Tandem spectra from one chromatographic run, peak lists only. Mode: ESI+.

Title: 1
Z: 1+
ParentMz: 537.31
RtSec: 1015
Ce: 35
381.31 / 17
422.92 / 3
442.84 / 6
443.75 / 3
476.67 / 6
477.38 / 29
519.28 / 100
520.69 / 4

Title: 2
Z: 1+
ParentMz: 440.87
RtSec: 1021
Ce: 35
159.00 / 24
325.05 / 3
325.91 / 8
327.02 / 6
340.99 / 3
343.12 / 4
344.71 / 4
345.72 / 4
346.94 / 15
360.79 / 3
380.97 / 3
382.22 / 3
394.95 / 5
395.98 / 10
397.09 / 9
403.93 / 3
405.03 / 11
420.93 / 8
421.89 / 66
422.83 / 100
423.82 / 17
440.68 / 17

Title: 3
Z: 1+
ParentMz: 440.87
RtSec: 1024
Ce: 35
158.90 / 20
305.08 / 3
307.84 / 3
325.93 / 10
327.05 / 5
345.84 / 7
346.90 / 9
381.05 / 3
396.10 / 10
397.08 / 7
398.24 / 4
398.96 / 3
404.28 / 4
405.06 / 6
411.24 / 3
421.30 / 11
421.97 / 71
422.88 / 100
423.91 / 15
425.09 / 3
431.24 / 4
440.66 / 7

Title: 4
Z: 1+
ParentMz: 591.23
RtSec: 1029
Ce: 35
455.03 / 8
476.77 / 10
496.84 / 26
497.96 / 3
513.54 / 3
514.48 / 3
527.74 / 2
529.00 / 2
530.18 / 9
531.26 / 100
544.59 / 2
546.27 / 12
547.17 / 10
549.15 / 3
552.69 / 2
553.47 / 2
554.72 / 7
555.53 / 3
556.37 / 2
572.89 / 55
573.78 / 12
574.63 / 2

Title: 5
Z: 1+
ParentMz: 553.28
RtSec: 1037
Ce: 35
416.96 / 2
422.25 / 22
424.42 / 2
425.05 / 3
438.30 / 11
439.07 / 4
458.98 / 8
459.92 / 6
468.04 / 2
482.30 / 3
493.21 / 100
509.06 / 3
511.29 / 4
517.02 / 4
518.19 / 19
534.15 / 3
534.93 / 44
536.10 / 35
544.13 / 2

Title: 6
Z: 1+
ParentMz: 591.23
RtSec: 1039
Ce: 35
454.98 / 5
462.19 / 2
476.88 / 7
496.84 / 16
497.80 / 5
531.20 / 100
546.15 / 13
547.15 / 8
549.20 / 3
553.10 / 3
554.27 / 2
554.97 / 5
572.79 / 37
573.70 / 22

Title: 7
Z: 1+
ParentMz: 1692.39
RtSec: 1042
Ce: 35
1597.30 / 17
1612.01 / 82
1640.28 / 32
1646.50 / 84
1659.35 / 100
1667.82 / 62

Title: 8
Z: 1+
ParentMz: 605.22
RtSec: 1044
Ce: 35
423.10 / 7
468.92 / 14
490.96 / 34
508.27 / 36
509.33 / 17
510.68 / 30
511.58 / 9
523.97 / 7
525.23 / 6
544.25 / 100
545.19 / 34
546.18 / 7
550.04 / 7
550.75 / 7
566.95 / 6
568.29 / 53
569.39 / 56
580.77 / 8
584.81 / 12
586.31 / 37
586.97 / 89
587.89 / 38

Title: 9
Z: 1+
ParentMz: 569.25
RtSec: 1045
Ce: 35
328.02 / 3
454.84 / 12
474.86 / 7
475.90 / 4
508.16 / 9
509.23 / 100
525.11 / 3
531.16 / 2
533.07 / 5
550.12 / 6
550.74 / 31
551.51 / 23
559.40 / 3

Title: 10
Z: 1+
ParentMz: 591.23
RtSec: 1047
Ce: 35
454.99 / 3
476.77 / 10
495.24 / 2
496.92 / 17
497.92 / 4
513.80 / 2
514.82 / 2
530.41 / 15
531.25 / 100
546.23 / 15
547.33 / 8
549.10 / 3
554.50 / 5
555.38 / 5
556.36 / 2
561.12 / 2
571.00 / 5
572.29 / 7
572.96 / 28
573.82 / 15
581.88 / 2

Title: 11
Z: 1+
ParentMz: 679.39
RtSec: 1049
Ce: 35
226.15 / 27
497.41 / 40
522.59 / 10
523.50 / 11
542.91 / 12
559.44 / 23
564.83 / 38
565.81 / 12
582.33 / 8
583.15 / 9
584.88 / 31
585.86 / 13
603.51 / 9
617.22 / 13
619.29 / 34
634.68 / 14
643.15 / 30
645.48 / 29
659.30 / 38
660.72 / 87
661.60 / 97
662.52 / 100

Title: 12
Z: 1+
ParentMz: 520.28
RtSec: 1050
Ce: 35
405.90 / 4
425.90 / 5
426.79 / 3
476.02 / 4
477.34 / 100
478.41 / 14
501.36 / 14
502.11 / 22
502.97 / 13

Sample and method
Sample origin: Homo sapiens
Instrument: Thermo LTQ XL
Material: sweat
Method: gel loaded with 175ug_Peptide
Treatment: exercise on treadmill
Fraction: gel slice 7
Run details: chromatography: Reversed phase; Easy-Spray PepMap 50µm x 150µm, 100Å, 2µm
Dataset: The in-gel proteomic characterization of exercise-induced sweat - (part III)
